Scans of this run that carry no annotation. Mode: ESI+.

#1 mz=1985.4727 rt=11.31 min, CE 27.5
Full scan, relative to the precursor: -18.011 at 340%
Product m/z	abundance
184.0739	100
198.0891	39
502.3307	43
503.3412	23
506.3641	32
603.5347	33
625.5159	27
749.5116	27
808.5741	23
824.5554	25

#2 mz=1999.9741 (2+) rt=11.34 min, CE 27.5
Product m/z	abundance
603.5379	15
625.5185	76
626.5242	21
649.5197	22
749.5112	60
750.5165	18
773.5153	15
808.5850	100
809.5884	31
832.5854	25

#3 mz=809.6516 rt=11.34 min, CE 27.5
Product m/z	abundance
81.0700	3
86.0967	28
87.0998	3
146.9823	100
147.9859	5
184.0740	39
604.5400	17
625.5172	5
626.5220	43
750.5153	10

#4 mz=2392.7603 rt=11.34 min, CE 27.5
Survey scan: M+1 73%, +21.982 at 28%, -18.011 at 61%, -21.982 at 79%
Product m/z	abundance
184.0739	41
198.0899	18
603.5392	30
625.5169	100
626.5208	41
649.5201	20
749.5099	71
750.5184	25
808.5844	92
809.5902	31

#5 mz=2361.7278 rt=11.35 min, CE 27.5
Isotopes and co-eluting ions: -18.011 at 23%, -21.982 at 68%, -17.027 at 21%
Product m/z	abundance
184.0740	100
185.0772	7
603.5385	6
625.5209	26
626.5213	5
749.5088	17
786.6085	8
787.6099	5
808.5817	22
809.5830	7

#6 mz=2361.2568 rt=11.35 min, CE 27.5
Product m/z	abundance
184.0739	100
185.0770	6
198.0897	5
603.5378	5
625.5187	20
626.5202	7
749.5118	12
786.6079	9
808.5848	18
809.5922	4

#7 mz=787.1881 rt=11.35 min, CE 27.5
Product m/z	abundance
86.0966	4
184.0741	100
185.0776	3

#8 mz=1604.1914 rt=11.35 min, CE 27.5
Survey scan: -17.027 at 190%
Product m/z	abundance
146.9820	16
184.0737	100
265.8663	6
509.5483	6
625.5203	13
808.5972	10
872.1750	6
978.1979	7
1188.3269	9
1315.1624	7

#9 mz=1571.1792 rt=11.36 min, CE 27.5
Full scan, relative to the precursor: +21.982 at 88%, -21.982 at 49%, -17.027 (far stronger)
Product m/z	abundance
124.9996	3
184.0739	100
786.6027	7

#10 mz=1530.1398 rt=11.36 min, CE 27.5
Product m/z	abundance
114.1665	6
141.6337	5
184.0739	100
185.0773	7
272.6120	6
479.7611	6

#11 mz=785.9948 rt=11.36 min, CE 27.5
Product m/z	abundance
86.0967	3
184.0740	100

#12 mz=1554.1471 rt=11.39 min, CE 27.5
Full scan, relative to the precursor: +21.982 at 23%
Product m/z	abundance
125.0002	3
184.0739	100
786.6020	6

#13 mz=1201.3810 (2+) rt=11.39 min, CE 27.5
Product m/z	abundance
198.0888	3
465.2395	4
603.5360	24
604.5385	6
625.5184	100
626.5217	30
749.5117	63
750.5145	22
808.5849	71
809.5880	25

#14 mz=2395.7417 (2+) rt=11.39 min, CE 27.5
Product m/z	abundance
625.5194	69
626.5250	31
649.5206	20
749.5103	49
750.5181	22
808.5859	100
809.5866	49
810.5900	14
832.5914	15
833.5930	14

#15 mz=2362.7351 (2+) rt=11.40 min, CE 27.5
Product m/z	abundance
625.5224	46
626.5240	16
749.5113	53
750.5189	13
786.6053	22
808.5842	100
809.5906	31
810.5996	13
1468.2332	12
2551.1675	14

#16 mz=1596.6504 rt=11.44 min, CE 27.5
Product m/z	abundance
146.9822	22
184.0739	100
625.5178	22
626.5217	24
627.5254	8
749.5101	10
750.5148	13
808.5839	10
809.5875	12
810.5942	7

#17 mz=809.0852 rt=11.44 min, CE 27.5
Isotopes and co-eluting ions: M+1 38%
Product m/z	abundance
86.0967	30
91.9485	7
91.9551	5
95.0860	4
146.9822	100
184.0735	8
603.5373	14
625.5186	44
626.5219	7
749.5109	9

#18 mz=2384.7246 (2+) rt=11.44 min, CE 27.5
Product m/z	abundance
603.5342	16
625.5187	77
626.5217	31
749.5132	60
750.5182	27
808.5850	100
809.5877	48
810.5961	12
4213.2334	11
4618.0625	9

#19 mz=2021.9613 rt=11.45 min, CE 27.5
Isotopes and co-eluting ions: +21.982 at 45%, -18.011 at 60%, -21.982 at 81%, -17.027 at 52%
Product m/z	abundance
146.9823	56
198.0907	14
603.5411	33
625.5165	100
626.5218	41
749.5120	84
750.5047	17
808.5816	80
809.5898	36
1817.8561	15

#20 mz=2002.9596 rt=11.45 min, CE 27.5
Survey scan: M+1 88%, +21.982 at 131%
Product m/z	abundance
146.9820	68
184.0739	40
603.5381	33
625.5179	100
626.5253	41
649.5227	34
749.5158	58
750.5163	33
808.5858	78
809.5936	40

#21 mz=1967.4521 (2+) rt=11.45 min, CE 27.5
Product m/z	abundance
507.2586	27
625.5185	78
712.5345	21
749.5165	51
808.5861	100
809.5851	48
810.5970	25
1602.3491	29
1761.0569	29
2064.6809	28

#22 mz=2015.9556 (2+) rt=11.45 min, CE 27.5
Product m/z	abundance
603.5344	27
625.5151	92
626.5262	53
650.5306	25
749.5124	100
750.5214	39
808.5834	100
809.5945	66
1115.1978	25
3498.5798	29

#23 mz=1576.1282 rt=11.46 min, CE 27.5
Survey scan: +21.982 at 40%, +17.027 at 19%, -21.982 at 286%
Product m/z	abundance
146.9821	21
184.0739	100
185.0772	19
186.0788	5
465.2431	3
603.5383	15
625.5176	40
749.5095	20
808.5826	22
1487.9432	4

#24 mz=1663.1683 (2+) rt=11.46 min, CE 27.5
Product m/z	abundance
603.5350	13
604.5406	7
625.5186	78
626.5225	40
655.5750	4
749.5104	65
750.5148	35
808.5837	100
809.5876	57
1595.1731	8

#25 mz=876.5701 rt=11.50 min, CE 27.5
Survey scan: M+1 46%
Product m/z	abundance
86.0966	35
91.9488	7
91.9551	3
95.0857	2
146.9822	100
465.2446	5
603.5372	25
625.5183	93
749.5114	39
808.5841	27

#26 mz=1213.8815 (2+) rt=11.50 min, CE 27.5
Product m/z	abundance
603.5386	25
625.5190	100
626.5182	30
649.5184	69
749.5120	56
750.5090	24
773.5096	24
808.5850	72
809.5881	25
832.5837	29

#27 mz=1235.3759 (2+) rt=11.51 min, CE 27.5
Product m/z	abundance
603.5371	17
625.5201	86
626.5157	19
749.5104	66
750.5164	15
791.1424	6
808.5843	100
809.5897	36
1105.1477	5
2141.9280	6

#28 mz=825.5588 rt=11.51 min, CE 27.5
Product m/z	abundance
86.0966	6
91.9539	2
162.9564	5
184.0738	100
185.0774	11

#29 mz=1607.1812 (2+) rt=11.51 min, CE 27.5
Product m/z	abundance
625.5200	76
626.5198	26
649.5229	18
749.5148	66
750.5146	41
808.5828	100
809.5888	46
810.5947	17
832.5878	26
1628.0358	18

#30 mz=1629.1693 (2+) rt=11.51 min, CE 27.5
Product m/z	abundance
603.5378	19
625.5199	94
626.5234	24
749.5178	56
750.5154	26
760.5417	21
808.5872	100
809.5865	56
1541.9014	18
1953.1368	19

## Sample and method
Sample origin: Mus musculus
Instrument: Thermo Q Exactive Orbitrap
Sample: material: blood plasma; medium: high-fat diet; treatment: vehicle; diet: HFD; sample source: Plasma; chromatography: Reversed phase; Thermo Acclaim C30 (150 x 2.1mm,3um)
Dataset: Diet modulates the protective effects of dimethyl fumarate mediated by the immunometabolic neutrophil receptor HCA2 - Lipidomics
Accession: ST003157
